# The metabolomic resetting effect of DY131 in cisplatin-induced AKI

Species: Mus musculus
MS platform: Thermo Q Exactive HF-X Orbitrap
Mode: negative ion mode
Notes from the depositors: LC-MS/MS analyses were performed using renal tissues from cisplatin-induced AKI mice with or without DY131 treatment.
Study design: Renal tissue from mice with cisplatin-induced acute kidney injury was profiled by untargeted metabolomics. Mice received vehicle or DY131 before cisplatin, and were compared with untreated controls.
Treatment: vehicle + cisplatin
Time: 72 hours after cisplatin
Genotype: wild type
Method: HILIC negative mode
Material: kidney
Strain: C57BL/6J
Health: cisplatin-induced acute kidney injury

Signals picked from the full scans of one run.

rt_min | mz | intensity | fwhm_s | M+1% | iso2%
0.56 | 239.059 | 8.3e5 | 5 | - | -
0.56 | 141.016 | 8.1e5 | 5 | - | -
0.57 | 309.221 | 1.1e6 | 3 | - | -
0.57 | 101.060 | 5.0e5 | 4 | - | -
0.57 | 134.046 | 4.2e5 | 13 | - | -
0.59 | 432.277 | 1.0e7 | 4 | - | -
0.59 | 406.262 | 3.2e6 | 3 | - | -
0.59 | 239.996 | 2.1e6 | 4 | - | -
0.59 | 206.971 | 1.6e6 | 4 | - | -
0.59 | 220.917 | 9.9e5 | 3 | - | -
0.59 | 451.089 | 4.8e5 | 4 | - | -
0.60 | 865.500 | 8.8e7 | 4 | 55 | 20
0.60 | 110.975 | 4.3e7 | 4 | - | -
0.60 | 388.252 | 1.0e7 | 4 | - | -
0.60 | 434.235 | 6.6e6 | 3 | - | -
0.60 | 153.981 | 4.2e6 | 4 | - | -
0.60 | 222.933 | 2.9e6 | 5 | - | -
0.60 | 224.930 | 2.5e6 | 5 | - | -
0.60 | 410.236 | 2.4e6 | 4 | - | -
0.60 | 227.996 | 2.2e6 | 6 | - | -
0.60 | 243.992 | 9.6e5 | 3 | - | -
0.60 | 284.991 | 5.7e5 | 4 | - | -
0.60 | 105.018 | 5.3e5 | 6 | - | -
0.62 | 817.501 | 4.1e7 | 3 | 54 | -
0.62 | 819.516 | 2.8e7 | 3 | 47 | -
0.62 | 386.237 | 9.2e6 | 4 | - | -
0.62 | 841.500 | 8.9e6 | 4 | 51 | -
0.62 | 362.237 | 5.1e6 | 3 | - | -
0.62 | 360.221 | 4.3e6 | 3 | - | -
0.62 | 200.885 | 1.1e6 | 4 | - | -
0.62 | 226.927 | 9.5e5 | 4 | - | -
0.62 | 198.888 | 9.1e5 | 6 | - | -
0.62 | 182.045 | 7.8e5 | 4 | - | -
0.62 | 202.883 | 7.0e5 | 5 | - | -
0.62 | 174.022 | 6.4e5 | 4 | - | -
0.63 | 279.232 | 2.0e8 | 4 | 20 | -
0.63 | 281.248 | 1.9e8 | 4 | 19 | -
0.63 | 255.232 | 1.5e8 | 4 | 17 | -
0.63 | 327.232 | 7.0e7 | 4 | 23 | -
0.63 | 303.232 | 5.7e7 | 4 | 20 | -
0.63 | 283.264 | 4.5e7 | 4 | 20 | -
0.63 | 769.500 | 3.4e7 | 4 | 49 | -
0.63 | 253.216 | 3.4e7 | 4 | 17 | -
0.63 | 771.515 | 3.3e7 | 4 | 47 | -
0.63 | 773.532 | 1.8e7 | 4 | - | -
0.63 | 329.248 | 1.1e7 | 4 | 22 | -
0.63 | 249.007 | 1.0e7 | 4 | - | -
0.63 | 301.217 | 9.8e6 | 3 | - | -
0.63 | 251.201 | 9.5e6 | 3 | - | -
0.63 | 745.500 | 9.5e6 | 4 | 50 | -
0.63 | 793.500 | 8.8e6 | 4 | - | -
0.63 | 309.280 | 8.4e6 | 3 | - | -
0.63 | 305.248 | 7.5e6 | 5 | - | -
0.63 | 227.201 | 7.0e6 | 4 | 20 | -
0.63 | 307.263 | 6.9e6 | 5 | - | -
0.63 | 277.216 | 5.8e6 | 5 | 22 | -
0.63 | 331.263 | 5.2e6 | 5 | - | -
0.63 | 795.514 | 4.7e6 | 3 | - | -
0.63 | 199.169 | 2.2e6 | 5 | - | -
0.63 | 269.248 | 1.8e6 | 4 | - | -
0.63 | 225.185 | 1.5e6 | 3 | - | -
0.63 | 223.170 | 1.3e6 | 3 | - | -
0.63 | 373.295 | 9.4e5 | 5 | - | -
0.63 | 295.264 | 9.0e5 | 4 | - | -
0.63 | 357.279 | 7.2e5 | 4 | - | -
0.65 | 254.981 | 2.6e8 | 4 | 6 | 4
0.65 | 175.024 | 1.5e7 | 5 | - | -
0.66 | 850.596 | 2.3e6 | 4 | 53 | -
0.66 | 864.574 | 2.1e6 | 4 | - | -
0.66 | 87.008 | 1.0e6 | 5 | - | -
0.66 | 788.523 | 6.9e5 | 4 | - | -
0.68 | 840.573 | 1.2e6 | 4 | - | -
0.68 | 332.267 | 4.5e5 | 4 | - | -
0.68 | 765.526 | 4.3e5 | 5 | - | -
0.69 | 226.986 | 5.1e5 | 11 | - | -
0.73 | 263.023 | 7.6e6 | 5 | 9 | -
0.73 | 483.116 | 7.5e5 | 7 | 21 | -
0.73 | 358.205 | 3.9e5 | 4 | - | -
0.75 | 451.089 | 4.4e5 | 7 | - | -
0.75 | 397.258 | 3.5e5 | 4 | - | -
0.75 | 375.220 | 3.2e5 | 4 | - | -
0.76 | 255.232 | 1.1e8 | 4 | 18 | 1
0.76 | 253.217 | 2.3e7 | 4 | 15 | -
0.76 | 817.500 | 4.6e6 | 4 | 57 | -
0.76 | 277.216 | 3.6e6 | 4 | 23 | -
0.76 | 819.517 | 3.0e6 | 4 | 44 | -
0.76 | 112.987 | 1.4e6 | 39 | - | -
0.76 | 793.501 | 1.1e6 | 3 | 40 | -
0.76 | 791.484 | 5.9e5 | 3 | - | -
0.76 | 311.168 | 4.4e5 | 18 | - | -
0.76 | 373.259 | 4.3e5 | 5 | - | -
0.76 | 351.220 | 4.2e5 | 4 | - | -
0.76 | 121.028 | 3.6e5 | 17 | - | -
0.78 | 251.201 | 7.5e6 | 4 | 15 | -
0.78 | 769.500 | 5.0e6 | 4 | 44 | -
0.78 | 771.515 | 4.4e6 | 4 | 48 | -
0.78 | 242.012 | 1.8e6 | 4 | - | -
0.78 | 241.217 | 1.6e6 | 4 | - | -
0.78 | 95.951 | 1.6e6 | 6 | - | -
0.79 | 227.201 | 1.1e7 | 4 | 15 | -
0.79 | 135.944 | 3.2e6 | 13 | - | -
0.79 | 223.169 | 2.2e6 | 4 | - | -
0.79 | 225.185 | 2.2e6 | 4 | - | -
0.79 | 137.939 | 1.3e6 | 16 | - | -
0.79 | 249.185 | 1.1e6 | 4 | - | -
0.79 | 220.987 | 5.4e5 | 3 | - | -
0.79 | 233.939 | 3.9e5 | 5 | - | -
0.81 | 199.169 | 6.2e6 | 4 | 12 | -
0.81 | 776.497 | 2.1e6 | 4 | 53 | -
0.81 | 197.154 | 1.0e6 | 4 | - | -
0.81 | 778.512 | 8.9e5 | 4 | - | -
0.81 | 116.927 | 5.7e5 | 30 | - | -
0.82 | 177.039 | 2.4e6 | 5 | - | -
0.82 | 127.998 | 7.4e5 | 5 | - | -
0.82 | 148.039 | 5.1e5 | 14 | - | -
0.82 | 126.935 | 4.1e5 | 4 | - | -
0.82 | 188.019 | 3.0e5 | 4 | - | -
0.85 | 171.138 | 1.1e6 | 4 | - | -
0.89 | 157.122 | 1.4e6 | 5 | - | -
0.89 | 351.963 | 4.9e5 | 16 | 16 | 19
0.89 | 154.013 | 3.0e5 | 7 | - | -
0.90 | 141.016 | 5.3e5 | 16 | - | -
0.90 | 112.003 | 5.2e5 | 15 | - | -
0.90 | 265.056 | 3.3e5 | 5 | - | -
0.92 | 114.018 | 3.6e6 | 5 | - | -
0.92 | 205.034 | 2.6e6 | 5 | 9 | -
0.92 | 155.000 | 1.4e6 | 44 | - | -
0.92 | 144.029 | 3.9e5 | 6 | - | -
0.92 | 349.962 | 3.9e5 | 12 | - | -
0.92 | 101.023 | 3.1e5 | 23 | - | -
0.93 | 293.063 | 4.9e6 | 6 | 10 | 8
0.93 | 106.040 | 2.2e6 | 12 | 7 | -
0.95 | 158.201 | 4.2e5 | 6 | 11 | -
0.95 | 211.046 | 3.2e5 | 5 | - | -
0.96 | 143.107 | 1.2e6 | 6 | - | -
0.98 | 140.985 | 1.3e6 | 6 | - | -
0.98 | 358.241 | 4.0e5 | 4 | - | -
0.99 | 80.916 | 2.2e7 | 5 | - | -
0.99 | 78.918 | 1.8e7 | 5 | - | -
0.99 | 129.055 | 2.4e6 | 4 | 7 | -
0.99 | 483.115 | 9.4e5 | 7 | 17 | -
0.99 | 279.047 | 6.4e5 | 5 | - | -
1.01 | 241.072 | 3.3e6 | 4 | - | -
1.01 | 121.039 | 2.7e6 | 5 | - | -
1.01 | 769.500 | 7.9e5 | 5 | 64 | -
1.01 | 297.242 | 7.6e5 | 4 | 24 | -
1.01 | 295.227 | 7.4e5 | 5 | - | -
1.01 | 738.508 | 7.3e5 | 9 | 57 | -
1.01 | 818.591 | 5.0e5 | 19 | 44 | -
1.01 | 627.500 | 3.8e5 | 3 | 36 | -
1.01 | 783.517 | 3.5e5 | 5 | 42 | -
1.01 | 797.534 | 3.2e5 | 4 | - | -
1.02 | 222.080 | 2.3e6 | 6 | 10 | 4
1.02 | 773.531 | 2.0e6 | 4 | 50 | 27
1.02 | 164.034 | 1.3e6 | 6 | 8 | -
1.02 | 771.515 | 1.0e6 | 5 | - | -
1.02 | 181.061 | 4.7e5 | 5 | - | -
1.02 | 220.064 | 4.7e5 | 7 | - | -
1.02 | 377.246 | 3.4e5 | 5 | - | -
1.02 | 269.212 | 3.4e5 | 6 | - | -
1.04 | 747.520 | 5.5e6 | 5 | 48 | 14
1.04 | 816.577 | 1.1e6 | 18 | 52 | -
1.04 | 745.500 | 9.8e5 | 5 | - | -
1.04 | 271.227 | 3.2e5 | 5 | - | -
1.05 | 242.049 | 2.8e6 | 10 | 12 | -
1.05 | 145.013 | 7.9e5 | 19 | - | -
1.05 | 325.274 | 5.2e5 | 9 | 23 | -
1.05 | 876.610 | 4.1e5 | 15 | 57 | 24
1.07 | 209.066 | 3.1e5 | 5 | - | -
1.13 | 850.594 | 1.5e6 | 20 | 48 | 19
1.13 | 868.606 | 3.4e5 | 68 | 56 | -
1.13 | 181.016 | 3.3e5 | 5 | - | -
1.16 | 207.050 | 6.2e5 | 6 | - | -
1.17 | 125.034 | 1.1e6 | 5 | - | -
1.17 | 208.064 | 1.0e6 | 13 | - | -
1.17 | 866.589 | 3.7e5 | 68 | - | -
1.19 | 115.075 | 9.3e5 | 7 | - | -
1.19 | 299.258 | 3.8e5 | 12 | - | -
1.20 | 229.028 | 9.0e5 | 9 | 8 | -
1.22 | 244.046 | 1.4e6 | 6 | 11 | -
1.22 | 236.059 | 1.1e6 | 11 | - | -
1.22 | 247.003 | 3.2e5 | 7 | - | -
1.23 | 122.975 | 8.6e6 | 56 | - | -
1.23 | 117.018 | 2.2e6 | 12 | 5 | -
1.23 | 89.023 | 2.0e6 | 14 | 3 | -
1.23 | 109.039 | 1.9e6 | 18 | - | -
1.23 | 189.003 | 1.2e6 | 10 | - | -
1.23 | 206.048 | 5.4e5 | 12 | - | -
1.25 | 147.029 | 5.5e5 | 6 | - | -
1.25 | 161.008 | 4.7e5 | 9 | - | -
1.25 | 202.050 | 3.1e5 | 14 | - | -
1.26 | 865.576 | 5.9e5 | 69 | - | -
1.28 | 287.007 | 2.2e6 | 5 | 7 | 3
1.28 | 151.050 | 6.0e5 | 6 | - | -
1.28 | 88.003 | 5.6e5 | 52 | - | -
1.28 | 211.071 | 4.3e5 | 6 | - | -
1.31 | 115.039 | 3.2e5 | 13 | - | -
1.32 | 368.991 | 8.2e5 | 9 | 13 | 79
1.37 | 111.019 | 9.7e7 | 6 | 4 | -
1.37 | 238.075 | 6.2e5 | 13 | - | -
